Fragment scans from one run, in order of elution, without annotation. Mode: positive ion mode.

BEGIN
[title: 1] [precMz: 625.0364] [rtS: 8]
m/z,relative abundance
393.9713,247
455.9873,214
475.9934,205
477.9891,424
540.0061,1132
558.0162,352
622.0290,10000
623.0322,1716
END

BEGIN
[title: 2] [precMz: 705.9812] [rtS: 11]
m/z,relative abundance
214.9174,10000
220.9363,1780
232.9299,7007
250.9374,3062
344.8741,6455
362.8828,3799
380.8980,4749
448.8343,1573
458.8564,2942
474.8354,6470
476.8643,1832
492.8494,3665
510.8566,1786
602.0254,6216
604.7926,2278
622.8019,2139
644.0074,1606
705.9832,7432
END

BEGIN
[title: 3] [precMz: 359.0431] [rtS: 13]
m/z,relative abundance
126.9738,571
132.0030,1821
146.0193,1367
160.0339,630
175.0448,616
189.0616,439
199.9910,3430
204.0249,2454
226.0048,792
243.0325,591
255.0327,2391
257.0494,1581
269.0486,10000
270.0512,955
283.0280,423
301.0385,3821
315.0545,716
359.0429,6245
END

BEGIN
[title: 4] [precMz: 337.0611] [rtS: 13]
m/z,relative abundance
132.0030,3933
138.0524,1127
146.0189,3271
160.0352,1328
175.0455,2109
178.0086,2418
182.0415,581
189.0617,659
203.0766,3489
204.0242,5732
217.0562,1060
221.0497,825
233.0506,1810
235.0680,809
247.0647,807
261.0461,1594
279.0557,6489
337.0618,10000
END

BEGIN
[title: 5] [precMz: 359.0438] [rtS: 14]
m/z,relative abundance
126.9746,922
132.0039,2457
146.0190,1506
175.0450,704
189.0622,529
199.9912,3909
204.0249,2588
226.0058,1020
243.0336,878
255.0329,2153
257.0488,1691
269.0489,10000
270.0534,1039
271.0643,537
287.0592,572
301.0387,4624
315.0554,637
359.0439,6089
END

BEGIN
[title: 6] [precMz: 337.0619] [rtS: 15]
m/z,relative abundance
132.0033,4536
138.0526,1137
146.0191,4016
160.0352,1060
175.0458,1971
178.0088,2603
182.0433,652
189.0615,647
203.0776,3564
204.0245,6943
217.0565,955
221.0508,1199
233.0518,2029
235.0662,810
247.0641,833
261.0453,1400
279.0570,6455
337.0614,10000
END

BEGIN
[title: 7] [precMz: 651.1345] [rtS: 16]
m/z,relative abundance
160.0590,237
269.0517,343
315.0804,10000
316.0814,1158
337.0605,432
356.0381,208
357.0147,201
359.0438,7808
360.0469,768
375.0111,210
END

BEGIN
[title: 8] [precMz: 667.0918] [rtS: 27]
m/z,relative abundance
315.0801,378
375.0122,1113
476.0089,285
540.0123,681
622.0301,10000
623.0345,1102
647.0892,285
END

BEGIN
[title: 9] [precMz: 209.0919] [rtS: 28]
m/z,relative abundance
74.0225,419
79.0553,474
84.9591,506
91.0554,1022
92.0497,608
94.0658,3240
104.0482,580
117.0580,534
118.0662,5688
120.0452,6201
128.0530,410
132.0453,2260
136.0771,1022
137.0755,410
146.0613,10000
147.0647,966
174.0550,2030
176.9776,419
END

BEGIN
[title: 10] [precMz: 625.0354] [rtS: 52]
m/z,relative abundance
393.9718,226
455.9871,224
475.9933,218
477.9889,406
540.0057,1070
558.0169,375
622.0289,10000
623.0325,1748
END

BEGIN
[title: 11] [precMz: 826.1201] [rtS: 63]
m/z,relative abundance
188.0706,3706
189.0738,623
205.0976,1422
206.1006,224
249.0606,223
622.0284,10000
623.0305,1680
624.0320,337
END

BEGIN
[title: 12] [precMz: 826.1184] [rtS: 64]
m/z,relative abundance
146.0616,305
188.0709,3694
189.0745,424
205.0974,1310
622.0290,10000
623.0290,1617
624.0317,240
END

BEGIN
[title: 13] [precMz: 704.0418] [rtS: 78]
m/z,relative abundance
602.0211,915
643.9189,394
644.0093,10000
645.0249,1219
646.0123,398
END

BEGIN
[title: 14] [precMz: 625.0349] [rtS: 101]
m/z,relative abundance
393.9706,225
475.9948,236
477.9903,399
540.0060,1163
558.0173,343
622.0286,10000
623.0316,1725
END

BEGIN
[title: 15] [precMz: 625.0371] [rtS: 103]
m/z,relative abundance
393.9711,276
455.9868,221
475.9929,254
477.9906,457
540.0059,1145
558.0168,392
622.0286,10000
623.0314,1802
END

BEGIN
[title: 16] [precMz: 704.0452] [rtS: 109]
m/z,relative abundance
602.0203,871
644.0115,10000
645.0133,1129
646.0177,430
END

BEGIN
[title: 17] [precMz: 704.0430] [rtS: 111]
m/z,relative abundance
602.0195,1140
603.0375,511
622.0364,550
644.0125,10000
645.0141,1362
END

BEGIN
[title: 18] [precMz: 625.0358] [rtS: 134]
m/z,relative abundance
393.9701,258
455.9888,239
475.9937,223
477.9904,395
540.0061,1052
558.0159,365
622.0289,10000
623.0322,1772
END

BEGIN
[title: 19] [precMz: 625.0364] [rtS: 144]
m/z,relative abundance
393.9715,273
455.9880,220
475.9940,250
477.9891,383
540.0059,1181
558.0175,364
622.0287,10000
623.0323,1771
END

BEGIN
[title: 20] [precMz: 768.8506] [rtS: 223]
m/z,relative abundance
141.0661,1322
145.0631,1647
159.0762,2155
175.1193,1870
187.0725,5684
242.0777,1764
274.1046,3887
313.1123,2080
442.1625,1433
445.2525,5254
446.1548,1885
446.2551,1410
574.2952,4976
632.2175,1941
645.3320,10000
646.3363,3174
758.4140,5576
768.8460,3184
END

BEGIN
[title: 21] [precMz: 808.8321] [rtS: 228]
m/z,relative abundance
175.1182,3467
187.0723,2303
256.0938,4209
313.1166,3979
428.1427,2681
442.1559,2380
445.2522,6367
446.2556,2048
540.1312,1836
574.2939,6147
645.3319,10000
646.3347,2957
666.8107,1664
758.4174,4480
759.8419,2893
760.3461,3145
761.2701,1740
808.8333,5005
END

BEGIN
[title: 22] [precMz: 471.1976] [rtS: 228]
m/z,relative abundance
108.0451,536
134.0607,506
156.0180,717
156.0745,1415
196.0750,476
218.0257,1060
311.0815,843
318.0612,572
353.0900,1096
435.2183,2017
471.1957,10000
END

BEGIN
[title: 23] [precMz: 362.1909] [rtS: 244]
m/z,relative abundance
227.0583,2749
245.0693,1963
277.0931,2079
359.6856,2842
362.1936,10000
END

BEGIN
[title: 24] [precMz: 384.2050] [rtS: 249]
m/z,relative abundance
120.0449,1346
183.0740,1364
295.1922,1504
384.2021,10000
END

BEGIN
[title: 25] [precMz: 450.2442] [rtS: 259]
m/z,relative abundance
80.9490,213
89.0609,200
133.0867,500
144.0791,257
218.1013,385
233.0711,200
434.2575,226
447.2326,449
447.7342,636
448.2403,290
450.2432,10000
END

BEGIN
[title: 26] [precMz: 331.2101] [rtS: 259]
m/z,relative abundance
156.0793,143
197.0735,147
210.0907,281
212.1065,204
227.1163,309
240.0892,274
243.1593,284
255.1139,1715
256.1137,337
268.0864,155
283.1091,164
329.2041,307
331.2097,10000
END

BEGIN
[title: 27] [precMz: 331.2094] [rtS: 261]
m/z,relative abundance
178.8935,171
212.0914,160
227.0837,172
227.1196,266
255.1133,883
329.1919,1035
331.2090,10000
END

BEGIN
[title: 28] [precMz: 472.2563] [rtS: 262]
m/z,relative abundance
89.0603,268
133.0852,240
452.2661,357
469.1757,303
469.2510,351
472.2570,10000
END

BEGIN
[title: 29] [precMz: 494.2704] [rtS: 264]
m/z,relative abundance
133.0851,184
153.0935,108
233.0761,108
265.1561,111
332.2210,207
476.2699,133
491.1554,246
491.2602,737
491.7620,327
492.2313,106
492.2879,299
494.2696,10000
END

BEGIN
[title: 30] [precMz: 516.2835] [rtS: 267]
m/z,relative abundance
89.0601,308
133.0860,162
177.1122,179
297.1511,149
333.0606,291
513.2700,213
513.7767,326
514.7812,188
516.2817,10000
END

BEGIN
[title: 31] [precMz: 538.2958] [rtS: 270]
m/z,relative abundance
89.0606,114
133.0888,104
144.0780,168
177.1112,142
250.1767,175
277.0934,128
535.2868,379
535.7896,110
536.2893,140
536.7952,104
538.2953,10000
END

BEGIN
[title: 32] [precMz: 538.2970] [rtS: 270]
m/z,relative abundance
144.0780,513
354.9817,380
535.7863,406
536.3119,365
538.2954,10000
END

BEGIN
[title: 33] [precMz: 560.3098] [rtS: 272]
m/z,relative abundance
133.0858,364
144.0764,193
387.2152,483
557.3019,273
560.3083,10000
END

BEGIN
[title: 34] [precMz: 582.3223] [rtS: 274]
m/z,relative abundance
89.0615,198
133.0876,230
144.0758,185
177.1115,242
579.3121,490
579.8076,155
580.3224,187
582.3227,10000
END

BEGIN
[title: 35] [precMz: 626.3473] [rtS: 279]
m/z,relative abundance
477.9896,232
540.0090,275
541.0081,1127
558.0141,211
559.0184,423
622.0308,375
623.0311,10000
624.0353,2732
626.3503,933
END

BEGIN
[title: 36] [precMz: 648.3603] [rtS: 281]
m/z,relative abundance
115.0755,626
648.3592,10000
END

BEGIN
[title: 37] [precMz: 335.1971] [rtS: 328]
m/z,relative abundance
84.9590,229
105.0708,10000
106.0746,1041
139.0691,241
229.1179,643
231.1341,1116
243.1340,939
335.1982,4045
END

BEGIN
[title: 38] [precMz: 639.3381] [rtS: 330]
m/z,relative abundance
147.1140,725
173.1290,464
253.1952,10000
254.1992,1409
271.2056,4272
272.2100,1759
409.2762,784
427.2896,725
445.2984,701
447.2385,5181
448.2483,1200
449.2367,464
602.0207,487
637.4052,986
639.3469,844
END

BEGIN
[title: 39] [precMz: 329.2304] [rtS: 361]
m/z,relative abundance
93.0693,876
98.9835,1057
226.1620,563
241.1510,535
329.2310,10000
END

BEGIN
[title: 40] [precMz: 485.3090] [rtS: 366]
m/z,relative abundance
123.0841,379
483.2931,966
485.3093,10000
END

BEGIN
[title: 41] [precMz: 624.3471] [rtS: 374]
m/z,relative abundance
255.2114,2651
256.2145,521
273.2221,583
393.9705,285
449.2527,390
455.9889,229
475.9944,277
477.9887,422
540.0076,1207
558.0171,356
622.0287,10000
END

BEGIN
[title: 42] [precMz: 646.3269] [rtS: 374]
m/z,relative abundance
199.0213,312
451.2825,1893
452.2884,544
469.2932,10000
470.2973,3066
471.2982,440
511.3038,619
512.3072,213
646.3257,1138
END

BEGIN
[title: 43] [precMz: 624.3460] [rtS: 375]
m/z,relative abundance
255.2110,1110
273.2211,233
393.9710,264
455.9891,224
475.9944,269
477.9898,440
540.0063,1212
558.0178,391
622.0286,10000
END

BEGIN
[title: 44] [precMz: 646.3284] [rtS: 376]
m/z,relative abundance
179.0689,331
199.0190,232
451.2812,1008
452.2876,292
469.2322,271
469.2934,10000
470.2963,2421
471.3030,492
511.3116,437
512.3203,224
627.3187,305
644.0111,323
646.3306,1111
END

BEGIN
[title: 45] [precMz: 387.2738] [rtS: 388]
m/z,relative abundance
154.9328,1447
341.1309,590
387.2722,10000
END

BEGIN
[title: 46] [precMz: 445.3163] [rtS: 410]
m/z,relative abundance
69.0331,312
85.0272,360
109.1010,500
129.0535,1022
133.1008,312
135.1187,280
141.1279,588
147.1173,379
183.1383,283
193.0518,283
207.1765,320
279.2310,305
281.2487,312
427.3212,280
443.2346,475
445.3138,10000
END

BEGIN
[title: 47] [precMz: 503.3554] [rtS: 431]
m/z,relative abundance
467.2984,1383
468.3045,528
503.3553,10000
END

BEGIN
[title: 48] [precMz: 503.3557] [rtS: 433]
m/z,relative abundance
467.2941,1143
468.3083,363
503.3543,10000
END

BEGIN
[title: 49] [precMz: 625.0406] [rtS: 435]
m/z,relative abundance
393.9723,237
477.9885,407
540.0068,1133
558.0170,383
622.0286,10000
623.0325,1752
END

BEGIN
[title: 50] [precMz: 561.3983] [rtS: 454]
m/z,relative abundance
443.2990,380
559.3965,446
561.3986,10000
END

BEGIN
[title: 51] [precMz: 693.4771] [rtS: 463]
m/z,relative abundance
343.2231,437
693.4740,10000
END

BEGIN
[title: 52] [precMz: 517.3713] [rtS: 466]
m/z,relative abundance
197.0789,222
343.2216,1103
344.2209,178
517.3710,10000
END

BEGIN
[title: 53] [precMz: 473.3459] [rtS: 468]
m/z,relative abundance
95.0858,500
110.1029,472
140.0378,1615
179.1444,602
239.1443,352
473.3433,10000
END

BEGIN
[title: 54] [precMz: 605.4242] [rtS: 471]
m/z,relative abundance
174.8776,498
315.1911,958
317.2056,1154
343.2226,826
355.2175,668
369.1852,486
373.2283,826
605.4258,10000
END

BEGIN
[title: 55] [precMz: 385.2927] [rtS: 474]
m/z,relative abundance
81.0708,318
95.0860,358
297.2797,2542
324.3227,481
355.2122,664
383.3371,338
385.2929,10000
END

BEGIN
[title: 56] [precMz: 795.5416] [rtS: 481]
m/z,relative abundance
343.2203,537
795.5432,10000
END

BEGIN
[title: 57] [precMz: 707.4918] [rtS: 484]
m/z,relative abundance
128.9550,262
197.0790,300
345.2379,373
425.2891,345
707.4898,10000
END

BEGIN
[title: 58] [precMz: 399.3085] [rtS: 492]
m/z,relative abundance
80.9485,275
83.0869,260
311.2953,10000
312.3003,1868
343.2237,1637
399.3075,8452
END

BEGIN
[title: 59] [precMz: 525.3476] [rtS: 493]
m/z,relative abundance
137.0626,529
193.0820,457
235.1278,457
237.1080,707
273.1794,1224
343.2228,767
375.1674,1171
449.2859,903
450.2926,487
465.2171,523
522.5978,2311
523.2193,469
523.3367,576
523.5966,1224
525.3499,10000
END

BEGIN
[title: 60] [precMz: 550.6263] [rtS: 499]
m/z,relative abundance
123.0445,371
375.1711,617
376.1790,1002
431.2431,657
509.2801,2030
510.2836,814
511.2979,380
512.3388,371
548.3574,604
548.8541,961
550.6287,10000
END

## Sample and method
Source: Homo sapiens
MS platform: maXis
Preparation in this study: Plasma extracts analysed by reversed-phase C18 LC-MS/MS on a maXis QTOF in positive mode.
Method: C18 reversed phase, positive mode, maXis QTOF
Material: blood plasma
Study: ONR - Human-Plasma - QTOF
